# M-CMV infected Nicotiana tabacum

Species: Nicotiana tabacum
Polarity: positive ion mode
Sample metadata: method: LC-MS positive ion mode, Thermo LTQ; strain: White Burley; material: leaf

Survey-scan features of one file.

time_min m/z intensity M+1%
3.43 717.3 3.3e4 -
3.43 649.5 3.2e4 27
3.43 873.4 2.6e4 53
3.43 722.6 2.3e4 54
3.43 550.4 2.2e4 -
3.43 573.4 1.6e4 -
3.43 298.0 5.9e4 24
3.43 686.3 4.0e4 45
3.43 740.5 2.9e4 55
3.43 700.2 2.6e4 63
3.44 688.3 4.8e4 44
3.44 593.1 2.1e4 34
3.44 710.5 1.8e4 -
3.44 295.3 1.6e4 -
3.45 173.1 2.8e4 -
3.45 518.3 1.9e4 -
3.45 867.7 1.3e4 75
3.45 325.4 1.3e4 -
3.45 615.3 1.3e4 58
3.45 258.2 1.3e4 -
3.45 886.1 1.4e4 -
3.45 787.5 1.2e4 76
3.46 171.2 2.2e4 -
3.46 437.4 2.1e4 -
3.47 214.1 4.8e4 -
3.47 175.1 3.9e4 -
3.47 608.5 3.4e4 30
3.47 313.3 3.1e4 -
3.47 533.2 2.5e4 -
3.47 176.1 1.8e4 -
3.47 712.5 1.3e4 -
3.47 555.3 1.3e4 59
3.48 508.3 2.8e4 33
3.48 378.3 2.1e4 -
3.48 513.3 1.6e4 -
3.48 465.3 1.2e4 -
3.48 427.3 2.4e4 36
3.48 383.4 1.5e4 -
3.48 272.3 1.4e4 -
3.48 471.4 1.3e4 -
3.49 466.2 3.0e4 -
3.49 664.2 2.9e4 42
3.49 481.6 2.2e4 -
3.49 285.2 1.8e4 -
3.49 284.1 1.6e4 -
3.50 347.3 5.7e4 35
3.50 537.2 5.3e4 -
3.50 232.1 3.1e4 -
3.50 557.5 3.1e4 -
3.50 342.3 2.2e4 -
3.50 361.3 1.9e4 -
3.50 408.1 1.6e4 -
3.50 353.4 1.4e4 -
3.50 362.3 1.4e4 -
3.50 559.5 1.2e4 -
3.50 293.2 1.2e4 -
3.51 538.1 5.2e4 30
3.51 451.2 1.5e4 -
3.52 326.2 5.0e4 -
3.52 570.2 4.5e4 26
3.52 569.5 4.0e4 -
3.52 331.3 2.4e4 -
3.52 732.2 2.1e4 33
3.52 375.2 1.7e4 -
3.52 213.1 1.5e4 -
3.52 669.1 1.2e4 -
3.53 631.3 3.5e4 34
3.53 322.1 2.6e4 -
3.53 666.8 2.3e4 57
3.53 790.2 1.8e4 -
3.53 417.7 1.6e4 -
3.53 349.2 1.4e4 -
3.53 779.1 1.4e4 -
3.53 581.3 1.4e4 40
3.53 568.2 1.2e4 -
3.53 493.5 1.2e4 -
3.53 839.3 5.9e4 -
3.53 693.3 1.5e4 68
3.53 841.5 1.2e4 -
3.54 286.2 4.0e4 -
3.54 287.1 2.7e4 -
3.54 350.2 1.4e4 -
3.55 309.3 4.0e4 28
3.55 269.2 3.8e4 -
3.55 251.2 3.3e4 -
3.55 223.2 1.9e4 -
3.55 453.5 1.6e4 -
3.55 438.4 1.5e4 -
3.55 529.5 1.4e4 -
3.55 311.3 1.2e4 -
3.55 949.6 1.2e4 -
3.56 468.2 6.7e4 46
3.56 821.2 3.9e4 52
3.56 335.3 3.3e4 -
3.56 344.4 2.9e4 -
3.56 473.3 2.8e4 -
3.56 216.3 1.9e4 -
3.56 480.4 1.7e4 -
3.56 503.5 1.4e4 -
3.56 467.4 1.2e4 -
